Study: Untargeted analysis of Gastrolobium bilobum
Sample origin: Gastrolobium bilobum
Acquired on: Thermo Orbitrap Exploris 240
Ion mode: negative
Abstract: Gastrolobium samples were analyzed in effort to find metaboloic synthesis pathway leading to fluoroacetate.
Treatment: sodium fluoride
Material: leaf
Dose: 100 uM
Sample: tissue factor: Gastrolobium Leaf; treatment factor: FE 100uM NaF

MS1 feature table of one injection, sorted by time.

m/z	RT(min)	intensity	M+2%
384.166	0.17	1.3e5	-
63.044	0.17	1.1e5	-
338.161	0.17	1.0e5	-
99.926	0.17	9.7e4	-
432.333	0.17	9.1e4	-
88.004	0.17	7.5e4	-
191.020	0.17	6.8e4	-
145.931	0.17	6.8e4	-
177.096	0.17	6.7e4	-
264.161	0.17	6.7e4	-
145.942	0.17	5.9e4	-
262.976	0.17	5.6e4	-
311.169	0.17	6.0e5	-
580.339	0.17	4.0e5	-
325.184	0.17	3.8e5	-
80.975	0.17	3.2e5	-
528.088	0.17	2.7e5	-
395.244	0.17	2.6e5	-
195.139	0.17	2.2e5	-
335.129	0.17	2.1e5	-
393.197	0.17	2.0e5	-
289.181	0.17	2.0e5	-
285.909	0.17	1.9e5	-
530.086	0.17	1.9e5	-
383.190	0.17	1.8e5	-
189.932	0.17	1.7e5	-
596.334	0.17	1.6e5	-
503.066	0.17	1.5e5	-
283.264	0.17	1.5e5	-
277.184	0.17	1.5e5	-
216.088	0.17	1.4e5	-
372.304	0.17	1.4e5	-
63.993	0.17	1.3e5	-
82.972	0.17	1.2e5	-
78.919	0.17	1.2e5	-
330.171	0.17	1.1e5	-
80.917	0.17	1.0e5	-
339.200	0.17	1.0e5	-
278.140	0.17	1.0e5	-
305.151	0.17	9.7e4	-
146.922	0.17	9.5e4	-
303.161	0.17	9.2e4	-
305.215	0.17	9.1e4	-
317.140	0.17	8.4e4	-
353.200	0.17	8.2e4	-
285.117	0.17	7.5e4	-
173.046	0.17	7.2e4	-
401.158	0.17	6.9e4	-
511.328	0.17	6.5e4	-
395.190	0.17	6.5e4	-
219.950	0.17	6.1e4	-
199.007	0.17	5.9e4	-
534.989	0.17	3.5e5	-
410.291	0.17	3.2e5	-
297.153	0.17	3.0e5	-
403.307	0.17	2.4e5	-
60.780	0.17	1.6e5	-
336.120	0.17	1.5e5	-
405.228	0.17	1.4e5	-
265.148	0.17	1.3e5	-
537.294	0.17	1.2e5	-
294.135	0.17	1.2e5	-
165.019	0.17	1.2e5	-
194.082	0.17	1.1e5	-
501.068	0.17	1.1e5	-
477.254	0.17	1.0e5	-
194.924	0.17	7.0e4	-
341.179	0.17	7.0e4	-
274.145	0.17	6.5e4	-
296.150	0.17	6.4e4	-
391.213	0.17	6.3e4	-
263.165	0.17	5.5e4	-
297.243	0.18	3.2e5	-
564.006	0.18	2.1e5	-
355.177	0.18	2.0e5	-
685.260	0.18	1.9e5	-
683.262	0.18	1.9e5	-
393.278	0.18	1.6e5	-
400.263	0.18	1.6e5	-
386.283	0.18	1.6e5	-
562.008	0.18	1.3e5	-
307.192	0.18	1.1e5	-
364.286	0.18	1.1e5	-
540.983	0.18	1.1e5	-
117.929	0.18	9.1e4	-
396.312	0.18	9.0e4	-
289.119	0.18	8.8e4	-
62.985	0.18	7.8e4	-
317.212	0.18	7.7e4	-
437.218	0.18	6.6e4	-
513.096	0.18	6.6e4	-
409.223	0.18	6.3e4	-
423.202	0.18	6.3e4	-
308.150	0.18	4.3e5	-
377.197	0.18	4.2e5	45
443.313	0.18	4.0e5	-
398.328	0.18	3.8e5	-
397.307	0.18	3.2e5	-
395.291	0.18	3.1e5	-
433.284	0.18	2.4e5	-
